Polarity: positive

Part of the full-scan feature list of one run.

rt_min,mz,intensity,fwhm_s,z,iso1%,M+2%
17.54,536.506,6.5e1,4,-,-,-
17.55,608.599,1.2e2,4,-,-,-
17.55,672.628,7.0e1,6,-,-,-
17.55,574.524,6.4e1,23,-,-,-
17.56,635.625,8.3e1,6,-,-,-
17.56,624.625,8.3e1,5,-,-,-
17.56,619.585,7.9e1,7,-,-,-
17.56,538.519,7.5e1,4,-,-,-
17.56,606.589,1.2e2,12,1,56,-
17.56,631.586,6.8e1,14,-,-,-
17.56,671.613,6.8e1,4,-,-,-
17.59,100.111,2.2e2,3,-,-,-
17.59,608.606,1.0e2,5,-,-,-
17.59,201.230,8.1e1,3,-,-,-
17.59,623.608,7.8e1,9,-,-,-
17.59,172.186,6.4e1,3,-,-,-
17.60,638.624,8.9e1,3,-,-,-
17.60,562.529,6.8e1,12,-,-,-
17.63,226.952,9.9e1,8,-,-,-
17.63,564.537,8.1e1,5,-,-,-
17.63,690.657,7.9e1,4,-,-,-
17.63,659.610,6.8e1,24,-,-,-
17.64,676.652,1.0e2,5,-,-,-
17.64,578.560,9.4e1,10,-,-,-
17.64,680.662,8.0e1,8,-,-,-
17.64,750.528,6.4e1,7,-,-,-
17.65,593.576,7.4e1,7,-,-,-
17.66,660.625,8.7e1,13,-,-,-
17.66,688.657,7.4e1,11,-,-,-
17.67,594.583,1.1e2,10,1,59,-
17.67,665.644,7.3e1,5,-,-,-
17.67,588.547,7.2e1,5,-,-,-
17.67,538.525,7.1e1,5,-,-,-
17.67,592.574,1.1e2,34,-,-,-
17.67,564.545,9.1e1,20,-,-,-
17.67,635.609,8.8e1,15,-,-,-
17.67,702.654,6.7e1,8,-,-,-
17.67,548.512,6.5e1,13,-,-,-
17.68,636.625,1.3e2,12,-,-,-
17.68,688.644,7.2e1,9,-,-,-
17.68,720.690,6.7e1,7,-,-,-
17.69,650.637,1.2e2,14,-,-,-
17.69,616.568,8.5e1,8,-,-,-
17.69,635.616,8.0e1,10,-,-,-
17.69,686.634,7.5e1,12,-,-,-
17.69,563.523,6.5e1,11,-,-,-
17.70,576.537,7.9e1,4,-,-,-
17.70,658.601,7.6e1,3,-,-,-
17.70,554.555,7.4e1,10,-,-,-
17.70,565.538,6.8e1,6,-,-,-
17.71,634.615,1.2e2,25,-,-,-
17.71,646.617,9.9e1,12,-,-,-
17.71,605.570,9.2e1,8,-,-,-
17.71,678.662,9.0e1,5,-,-,-
17.71,676.662,8.7e1,6,-,-,-
17.71,637.628,6.9e1,4,-,-,-
17.72,622.617,1.2e2,14,-,-,-
17.72,664.657,9.0e1,19,-,-,-
17.72,644.599,8.2e1,14,-,-,-
17.72,633.595,7.9e1,9,-,-,-
17.72,647.611,7.7e1,5,-,-,-
17.72,608.595,1.1e2,5,-,-,-
17.73,608.606,1.1e2,5,-,-,-
17.73,579.551,9.1e1,10,-,-,-
17.73,621.596,8.5e1,11,-,-,-
17.73,630.582,8.1e1,10,-,-,-
17.73,673.634,6.4e1,3,-,-,-
17.74,620.602,1.2e2,36,-,-,-
17.74,604.574,1.0e2,42,-,-,-
17.74,623.614,9.5e1,3,-,-,-
17.74,596.596,9.3e1,11,-,-,-
17.74,566.553,8.8e1,4,-,-,-
17.74,590.548,8.7e1,4,-,-,-
17.74,593.562,8.6e1,4,-,-,-
17.74,538.525,7.9e1,5,-,-,-
17.74,661.632,7.2e1,8,-,-,-
17.74,645.601,6.4e1,4,-,-,-
17.75,578.550,1.1e2,12,-,-,-
17.75,648.628,1.1e2,15,-,-,-
17.75,552.542,9.3e1,29,-,-,-
17.75,676.648,8.6e1,5,1,69,-
17.75,649.628,8.3e1,8,-,-,-
17.76,607.585,1.1e2,7,-,-,-
17.76,580.572,1.0e2,5,-,-,-
17.76,618.587,1.0e2,26,-,-,-
17.76,621.604,8.1e1,4,-,-,-
17.76,540.543,8.0e1,27,-,-,-
17.76,602.559,7.9e1,7,-,-,-
17.76,616.577,6.8e1,7,-,-,-
17.76,672.627,6.7e1,5,-,-,-
17.77,550.523,8.1e1,9,-,-,-
17.77,563.531,7.4e1,4,-,-,-
17.77,562.520,7.2e1,6,-,-,-
17.77,595.594,7.0e1,6,-,-,-
17.77,673.622,6.7e1,7,-,-,-
17.77,551.527,6.4e1,7,-,-,-
17.78,619.578,9.3e1,12,-,-,-
17.78,568.569,8.3e1,7,-,-,-
17.78,631.581,8.0e1,15,-,-,-
17.78,588.539,7.7e1,9,-,-,-
